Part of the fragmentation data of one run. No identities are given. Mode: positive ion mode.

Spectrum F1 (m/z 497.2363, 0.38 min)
497.2329 | 999
316.9201 | 484
136.9402 | 476
218.9435 | 289
234.9177 | 193
398.9220 | 174
300.9474 | 151
332.8937 | 81
414.8941 | 31
332.9523 | 14
235.0132 | 13
399.0239 | 12
495.6609 | 11
301.0372 | 11

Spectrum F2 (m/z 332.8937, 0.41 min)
136.9396 | 999
234.9169 | 953
332.8943 | 360
251.0459 | 28

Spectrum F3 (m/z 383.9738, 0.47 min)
383.9753 | 999
367.1783 | 282
367.2625 | 100
293.9815 | 90
339.9742 | 72
346.0134 | 70
337.9750 | 48
260.1652 | 42
88.1109 | 40
367.2202 | 32
255.1277 | 26
165.0930 | 25
288.9360 | 24
102.1273 | 21

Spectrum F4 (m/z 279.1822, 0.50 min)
98.9755 | 999
149.0226 | 869
158.9958 | 778
201.0448 | 590
159.0322 | 499
88.1130 | 305
219.0542 | 231
219.0184 | 148
205.0847 | 99
173.0495 | 84
219.0951 | 63
237.0862 | 60
262.1553 | 58
171.0312 | 54

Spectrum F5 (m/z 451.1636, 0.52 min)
451.1620 | 999
434.2050 | 178
433.1450 | 102
395.0911 | 88
331.1342 | 82
416.3223 | 71
387.1891 | 69
415.3009 | 38
369.1804 | 27
349.1953 | 26
175.0143 | 25
275.0617 | 23
133.9798 | 22
395.1043 | 19

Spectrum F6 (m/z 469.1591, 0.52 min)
469.1626 | 999
452.1730 | 316
409.1636 | 313
332.1279 | 46
411.1580 | 37
410.1707 | 26
284.1772 | 24
83.0607 | 23
451.3232 | 23
411.1851 | 22
410.1469 | 22
405.9473 | 22
388.1905 | 21
332.1440 | 20

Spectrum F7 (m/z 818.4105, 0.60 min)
415.2115 | 999
432.2382 | 590
818.4073 | 357
387.1786 | 181
404.2061 | 128
119.0857 | 101
281.1391 | 50
135.0805 | 27

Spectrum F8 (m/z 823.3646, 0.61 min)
437.1936 | 999
823.3624 | 322
409.1616 | 110
453.1693 | 21

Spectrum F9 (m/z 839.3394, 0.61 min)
453.1681 | 999
839.3406 | 170
425.1380 | 135

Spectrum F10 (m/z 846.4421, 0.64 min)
415.2094 | 999
432.2360 | 525
846.4376 | 171
281.1381 | 153
119.0854 | 142
135.0804 | 68
397.2007 | 60
295.1176 | 57

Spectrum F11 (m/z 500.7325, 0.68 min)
429.3349 | 999
371.2279 | 817
447.3436 | 791
483.3612 | 603
465.3690 | 538
86.0952 | 309
387.3238 | 278
401.3451 | 167
447.3739 | 158
337.1036 | 137
285.1953 | 126
133.0909 | 115
88.1174 | 101
411.3239 | 101

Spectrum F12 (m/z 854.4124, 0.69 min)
438.1958 | 999
439.1985 | 985
854.4039 | 936
440.2012 | 524
437.1921 | 513

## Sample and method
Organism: Homo sapiens
Sample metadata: material: plasma; clinical group: scleroderma, high risk, borderline pulmonary pressures; method: reversed-phase LC-MS, positive mode, QTOF; treatment: peak exercise
Dataset: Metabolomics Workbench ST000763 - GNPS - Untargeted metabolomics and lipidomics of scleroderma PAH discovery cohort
